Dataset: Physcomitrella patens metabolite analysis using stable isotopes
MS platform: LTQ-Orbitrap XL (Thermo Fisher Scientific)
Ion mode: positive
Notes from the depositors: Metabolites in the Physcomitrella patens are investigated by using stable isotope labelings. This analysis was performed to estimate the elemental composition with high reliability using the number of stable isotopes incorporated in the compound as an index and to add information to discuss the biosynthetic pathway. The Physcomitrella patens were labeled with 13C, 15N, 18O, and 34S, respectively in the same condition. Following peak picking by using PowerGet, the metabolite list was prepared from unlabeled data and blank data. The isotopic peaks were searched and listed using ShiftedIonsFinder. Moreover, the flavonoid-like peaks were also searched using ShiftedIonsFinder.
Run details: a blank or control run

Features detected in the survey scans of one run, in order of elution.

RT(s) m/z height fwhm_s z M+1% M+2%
2564 564.302 3.2e3 11 - - -
2566 382.316 1.3e4 24 - - -
2566 365.290 1.0e4 16 - - -
2566 253.216 8.6e3 37 - - -
2566 410.348 4.7e3 16 - - -
2569 271.227 1.1e4 24 - - -
2569 447.117 7.3e3 255 - - -
2569 755.536 6.1e3 205 - - -
2569 251.164 3.5e3 24 - - -
2572 376.288 7.7e3 191 - - -
2572 371.207 3.5e3 35 - - -
2574 595.154 8.6e3 130 - - -
2574 514.301 4.6e3 51 - - -
2574 371.156 4.4e3 32 - - -
2574 125.096 3.9e3 45 - - -
2574 297.170 3.7e3 13 - - -
2574 401.217 3.2e3 24 - - -
2577 600.374 4.0e3 24 - - -
2580 280.264 5.5e3 11 - - -
2580 542.369 3.9e3 24 - - -
2583 634.416 5.9e3 209 - - -
2583 720.416 5.5e3 83 - - -
2583 662.447 4.8e3 67 - - -
2583 500.286 4.4e3 29 - - -
2583 516.281 4.4e3 24 - - -
2583 535.331 4.1e3 21 - - -
2583 468.281 4.0e3 13 - - -
2583 371.279 3.6e3 32 - - -
2585 558.400 4.4e3 40 - - -
2585 371.243 3.9e3 27 - - -
2588 158.154 1.2e4 37 - - -
2588 241.143 8.0e3 874 - - -
2588 572.343 7.4e3 314 - - -
2588 325.237 6.4e3 61 - - -
2588 139.988 6.0e3 264 - - -
2588 416.228 5.7e3 93 - - -
2588 551.504 4.4e3 35 - - -
2588 357.227 4.0e3 27 - - -
2588 470.312 3.8e3 11 - - -
2591 384.311 7.1e3 37 - - -
2591 426.270 5.5e3 109 - - -
2591 339.253 4.7e3 19 - - -
2591 225.185 4.2e3 27 - - -
2591 400.233 3.9e3 16 - - -
2593 428.301 7.8e3 666 - - -
2593 283.190 4.3e3 37 - - -
2596 370.295 7.4e3 27 - - -
2596 354.285 7.2e3 11 - - -
2596 484.327 4.2e3 24 - - -
2596 512.273 4.1e3 77 - - -
2596 201.976 3.8e3 16 - - -
2596 720.453 3.7e3 19 - - -
2599 283.227 7.8e3 152 - - -
2599 690.406 5.6e3 264 - - -
2599 520.276 5.2e3 50 - - -
2599 300.181 5.2e3 67 - - -
2599 456.296 4.9e3 56 - - -
2599 648.359 4.8e3 85 - - -
2599 369.264 4.7e3 138 - - -
2599 297.170 4.7e3 19 - - -
2599 644.401 4.7e3 27 - - -
2599 375.257 4.7e3 53 - - -
2599 676.390 4.6e3 75 - - -
2599 417.248 4.1e3 45 - - -
2599 188.639 3.8e3 16 - - -
2601 835.534 1.2e4 284 - - -
2601 430.317 1.2e4 714 - - -
2601 277.201 1.1e4 16 - - -
2601 446.119 9.9e3 296 - - -
2601 458.275 9.2e3 563 - - -
2601 198.395 7.7e3 131 - - -
2601 324.202 6.6e3 285 - - -
2601 385.259 6.2e3 98 - - -
2601 399.238 5.7e3 93 - - -
2601 618.421 5.2e3 101 - - -
2601 662.411 4.8e3 173 - - -
2601 188.627 4.3e3 114 - - -
2601 287.149 4.2e3 32 - - -
2601 188.620 3.7e3 64 - - -
2604 445.280 7.0e3 133 - - -
2604 586.359 6.4e3 88 - - -
2604 427.269 5.8e3 82 - - -
2604 530.296 5.7e3 101 - - -
2604 676.427 5.4e3 45 - - -
2604 373.241 5.0e3 53 - - -
2604 265.216 4.8e3 40 - - -
2604 468.280 4.2e3 37 - - -
2604 704.458 3.9e3 29 - - -
2604 596.364 3.9e3 45 - - -
2604 199.133 3.9e3 13 - - -
2604 478.338 3.7e3 19 - - -
2604 137.132 3.4e3 13 - - -
2606 209.154 6.5e3 16 - - -
2606 652.390 5.3e3 149 - - -
2606 315.180 5.1e3 13 - - -
2609 391.252 4.5e3 56 - - -
2609 386.327 4.2e3 21 - - -
2609 243.159 3.9e3 37 - - -
2609 109.101 3.7e3 29 - - -
2617 387.238 7.5e3 224 - - -
2617 280.264 6.9e3 11 - - -
2617 195.993 6.4e3 109 - - -
2617 323.240 6.3e3 176 - - -
2617 226.155 5.6e3 29 - - -
2617 460.363 5.5e3 29 - - -
2617 376.197 5.3e3 64 - - -
2617 338.342 5.1e3 109 - - -
2617 658.416 4.6e3 88 - - -
2617 342.300 4.6e3 50 - - -
2617 688.427 4.3e3 24 - - -
2617 188.634 4.3e3 82 - - -
2617 694.401 4.3e3 16 - - -
2617 490.374 4.3e3 24 - - -
2617 329.269 4.2e3 16 - - -
2617 449.294 4.1e3 16 - - -
2620 582.207 1.4e4 640 - - -
2620 578.317 1.2e4 64 - - -
2620 383.243 7.1e3 342 - - -
2620 443.264 5.9e3 267 - - -
2620 200.972 5.6e3 240 - - -
2620 185.117 5.1e3 72 - - -
2620 143.107 4.4e3 27 - - -
2620 516.281 4.4e3 61 - - -
2620 382.243 3.6e3 19 - - -
2622 295.190 1.0e4 83 - - -
2625 558.400 5.1e3 13 - - -
2625 632.437 4.0e3 21 - - -
2628 558.328 8.5e3 98 - - -
2628 353.233 5.6e3 13 - - -
2628 606.421 5.3e3 66 - - -
2628 476.358 5.1e3 32 - - -
2628 644.437 5.0e3 37 - - -
2628 269.248 4.7e3 40 - - -
2628 568.192 4.6e3 19 - - -
2628 290.160 4.2e3 53 - - -
2628 415.233 3.7e3 27 - - -
2630 167.034 1.0e4 16 - - -
2630 149.023 6.1e3 16 - - -
2630 250.209 4.8e3 16 - - -
2633 482.154 5.8e3 235 - - -
2633 289.165 4.8e3 107 - - -
2633 461.275 4.2e3 24 - - -
2633 542.333 4.0e3 24 - - -
2636 383.279 7.2e3 27 - - -
2636 416.228 5.4e3 37 - - -
2636 582.348 4.8e3 29 - - -
2636 367.248 4.6e3 21 - - -
2636 596.364 4.3e3 24 - - -
2638 359.206 4.3e3 19 - - -
2641 644.401 5.8e3 93 - - -
2646 372.311 8.1e3 56 - - -
2646 344.279 7.0e3 64 - - -
2646 514.338 6.9e3 316 - - -
2646 297.170 5.0e3 59 - - -
2646 574.431 4.8e3 29 - - -
2646 694.437 4.6e3 27 - - -
2646 371.156 4.2e3 66 - - -
2646 411.274 4.1e3 29 - - -
2646 730.245 4.0e3 27 - - -
2649 280.263 1.1e4 21 - - -
2649 442.316 6.4e3 168 - - -
2649 139.112 5.1e3 117 - - -
2649 418.316 5.0e3 53 - - -
2649 673.481 4.8e3 11 - - -
2649 560.307 4.3e3 27 - - -
2649 639.556 4.3e3 27 - - -
2649 188.635 3.9e3 21 - - -
2652 472.327 1.0e4 449 - - -
2652 239.128 6.4e3 27 - - -
2652 476.358 4.9e3 35 - - -
2652 369.264 4.8e3 48 - - -
2652 590.426 4.6e3 48 - - -
2652 578.235 4.4e3 19 - - -
2652 522.364 4.3e3 19 - - -
2652 283.190 4.2e3 48 - - -
2652 188.626 4.1e3 267 - - -
2652 342.264 3.9e3 19 - - -
2652 299.149 3.6e3 16 - - -
2652 442.353 3.5e3 16 - - -
2654 539.146 7.4e3 43 - - -
2654 594.385 6.5e3 144 - - -
2654 690.442 5.0e3 80 - - -
2654 299.185 4.7e3 83 - - -
2654 188.629 4.3e3 37 - - -
2654 188.625 4.2e3 93 - - -
2654 500.286 4.2e3 27 - - -
2654 188.638 3.5e3 32 - - -
2657 265.253 4.6e3 19 - - -
2657 322.186 4.3e3 29 - - -
2660 285.206 4.3e3 19 - - -
2660 634.343 3.5e3 11 - - -
2662 706.438 5.0e3 91 - - -
2662 704.458 4.1e3 13 - - -
2662 722.432 3.1e3 16 - - -
2665 456.296 4.4e3 21 - - -
2665 625.577 4.3e3 16 - - -
2673 154.159 3.8e3 24 - - -
2676 340.285 6.0e3 24 - - -
2678 354.932 1.1e4 467 - - -
2678 353.145 6.7e3 353 - - -
2678 490.374 5.3e3 43 - - -
2678 384.311 4.7e3 24 - - -
2678 386.327 4.5e3 45 - - -
2678 484.327 4.4e3 24 - - -
2678 706.401 4.1e3 19 - - -
2678 718.474 3.7e3 27 - - -
2681 544.312 6.1e3 120 - - -
2681 504.389 4.7e3 21 - - -
2681 622.416 4.4e3 37 - - -
2681 188.633 3.8e3 35 - - -
2684 606.421 4.1e3 32 - - -
2684 582.348 4.0e3 29 - - -
2684 188.639 3.4e3 24 - - -
2686 357.191 4.3e3 29 - - -
2686 283.190 4.0e3 24 - - -
2689 446.311 1.3e4 818 - - -
2689 385.295 1.1e4 24 - - -
2689 346.285 7.5e3 387 - - -
2689 528.353 7.4e3 432 - - -
2689 660.395 6.8e3 425 - - -
2689 704.422 5.5e3 53 - - -
2689 688.427 5.0e3 61 - - -
2689 400.233 5.0e3 80 - - -
2689 449.294 4.3e3 19 - - -
2692 481.156 7.6e3 335 - - -
2692 447.099 6.7e3 21 - - -
2692 655.551 5.2e3 48 - - -
2692 620.437 4.5e3 29 - - -
2692 610.343 4.5e3 24 - - -
2692 704.458 4.3e3 40 - - -
2692 576.411 4.1e3 48 - - -
2692 590.317 4.0e3 35 - - -
2692 406.207 3.5e3 35 - - -
2694 341.269 4.9e3 61 - - -
2694 139.112 4.1e3 16 - - -
2694 149.023 4.0e3 24 - - -
2697 414.249 4.8e3 56 - - -
2697 298.082 4.4e3 51 - - -
2700 440.358 7.6e3 21 - - -
2700 442.316 6.9e3 223 - - -
2700 690.443 6.7e3 27 - - -
2700 662.375 5.4e3 173 - - -
2700 476.358 5.1e3 13 - - -
2700 400.342 5.0e3 48 - - -
2700 528.317 4.9e3 29 - - -
2700 269.138 4.8e3 72 - - -
2700 748.448 4.6e3 19 - - -
2700 315.180 4.0e3 13 - - -
2702 676.427 6.1e3 104 - - -
2702 442.353 5.4e3 29 - - -
2702 364.197 5.2e3 40 - - -
2702 300.181 4.2e3 37 - - -
2705 355.322 6.3e3 404 - - -
2705 427.269 5.2e3 35 - - -
2708 614.390 4.9e3 21 - - -
2710 245.138 4.7e3 21 - - -
2710 355.248 4.0e3 21 - - -
2713 708.489 7.9e3 11 - - -
2713 297.170 4.1e3 29 - - -
2713 546.291 3.9e3 61 - - -
2713 462.234 3.9e3 37 - - -
2713 720.453 3.7e3 19 - - -
2716 486.306 9.3e3 702 - - -
2716 575.504 6.2e3 251 - - -
2716 456.368 6.1e3 43 - - -
2716 330.191 6.1e3 19 - - -
2716 720.417 4.9e3 53 - - -
2716 461.294 4.6e3 29 - - -
2716 512.307 4.4e3 32 - - -
2716 443.264 4.2e3 21 - - -
2716 250.209 4.0e3 37 - - -
2718 316.248 6.2e3 37 - - -
2718 445.280 4.7e3 35 - - -
2718 418.316 4.6e3 69 - - -
2718 741.195 4.6e3 11 - - -
2718 243.123 4.2e3 40 - - -
2718 514.410 3.8e3 21 - - -
2721 388.306 6.9e3 205 - - -
2721 734.432 4.6e3 45 - - -
2721 456.296 4.2e3 16 - - -
2724 664.463 1.0e4 13 - - -
2724 198.407 7.3e3 48 - - -
2724 674.411 6.6e3 280 - - -
2724 652.390 5.3e3 88 - - -
2724 730.245 5.0e3 37 - - -
2724 648.359 4.7e3 61 - - -
2724 664.427 4.7e3 13 - - -
2724 614.426 4.6e3 24 - - -
2724 518.405 4.6e3 48 - - -
2724 556.348 4.1e3 19 - - -
2724 706.401 4.1e3 27 - - -
2724 383.243 3.8e3 16 - - -
2726 650.375 8.5e3 226 - - -
2726 369.227 8.4e3 272 - - -
2726 235.180 6.0e3 27 - - -
2726 650.411 5.8e3 48 - - -
2726 269.138 5.6e3 32 - - -
2726 304.212 5.2e3 29 - - -
2726 188.628 4.5e3 144 - - -
2729 578.015 6.3e3 16 - - -
2732 398.327 1.3e4 27 - - -
2732 328.285 1.2e4 21 - - -
2732 384.311 1.1e4 24 - - -
2732 312.230 1.1e4 11 - - -
2732 179.107 6.6e3 94 - - -
2732 690.443 6.4e3 53 - - -
2732 237.149 5.5e3 35 - - -
2732 704.422 5.0e3 61 - - -
2732 341.269 4.9e3 29 - - -
2732 732.453 4.3e3 11 - - -
2732 494.332 4.1e3 16 - - -
2734 630.385 7.3e3 351 - - -
2734 430.353 5.3e3 93 - - -
2734 582.348 5.3e3 149 - - -
2734 245.115 5.3e3 43 - - -
2734 658.416 4.8e3 37 - - -
2734 417.248 4.7e3 43 - - -
2734 528.317 4.7e3 35 - - -
2737 402.321 7.4e3 224 - - -
2737 662.448 6.4e3 101 - - -
2737 385.222 6.2e3 147 - - -
2737 447.117 5.8e3 67 - - -
2737 508.348 5.2e3 37 - - -
2737 309.206 4.9e3 24 - - -
2737 113.060 4.7e3 40 - - -
2737 343.212 4.5e3 45 - - -
2737 556.385 4.5e3 19 - - -
2737 678.443 4.2e3 19 - - -
2737 462.343 4.1e3 32 - - -
2737 477.289 3.8e3 16 - - -
2737 610.380 3.6e3 32 - - -
2740 296.258 1.1e4 27 - - -
2740 253.216 8.1e3 72 - - -
2740 648.432 4.5e3 35 - - -
2740 115.075 4.3e3 21 - - -
2740 476.358 4.1e3 16 - - -
2740 694.401 4.1e3 69 - - -
2740 628.406 3.9e3 16 - - -
2740 458.384 3.4e3 27 - - -
2745 281.123 6.3e3 21 - - -
2745 369.264 5.8e3 29 - - -
2745 403.233 4.3e3 32 - - -
2745 544.421 3.8e3 16 - - -
2748 604.442 6.6e3 72 - - -
2748 590.426 5.7e3 19 - - -
2750 352.197 6.3e3 80 - - -
2750 284.295 5.3e3 37 - - -
2750 400.233 4.4e3 19 - - -
2750 421.263 4.2e3 29 - - -
2750 510.328 4.0e3 45 - - -
2750 660.468 3.9e3 19 - - -
2750 357.191 3.9e3 16 - - -
2753 243.123 4.3e3 24 - - -
2753 382.244 4.1e3 70 - - -
2756 287.185 4.4e3 35 - - -
2759 514.301 4.9e3 29 - - -
2759 339.290 4.2e3 24 - - -
2761 544.312 4.6e3 53 - - -
2764 604.333 6.7e3 269 - - -
2764 625.577 6.2e3 45 - - -
2764 267.232 6.1e3 27 - - -
2764 306.191 5.9e3 11 - - -
2764 554.317 4.9e3 24 - - -
2764 323.240 4.9e3 35 - - -
2764 282.279 4.9e3 11 - - -
2764 297.170 4.2e3 19 - - -
2764 414.249 4.2e3 35 - - -
2767 446.348 7.3e3 216 - - -
2767 427.269 5.1e3 35 - - -
2767 387.311 4.6e3 126 - - -
2767 734.432 4.5e3 32 - - -
2767 673.481 3.9e3 21 - - -
2769 660.432 7.3e3 359 - - -
2769 442.280 5.5e3 80 - - -
2772 112.018 1.2e4 309 - - -
2772 616.406 1.1e4 66 - - -
2772 416.337 1.1e4 88 - - -
2772 560.380 9.9e3 311 - - -
2772 400.342 9.6e3 69 - - -
2772 414.285 8.2e3 561 - - -
2772 197.117 7.8e3 1078 - - -
2772 235.181 7.6e3 24 - - -
2772 367.376 7.0e3 173 - - -
2772 460.363 6.8e3 155 - - -
2772 215.127 6.3e3 93 - - -
2772 542.369 6.2e3 189 - - -
2772 371.279 6.1e3 21 - - -
2772 614.426 6.1e3 27 - - -
2772 309.206 6.0e3 16 - - -
2772 600.447 5.9e3 21 - - -
2772 648.432 5.9e3 21 - - -
2772 600.374 5.9e3 202 - - -
2772 273.170 5.8e3 27 - - -
2772 746.469 5.7e3 16 - - -
2772 508.348 5.7e3 27 - - -
2772 606.421 5.6e3 32 - - -
2772 704.458 5.5e3 19 - - -
2772 386.327 5.2e3 53 - - -
2772 188.628 5.1e3 109 - - -
2772 428.264 5.0e3 61 - - -
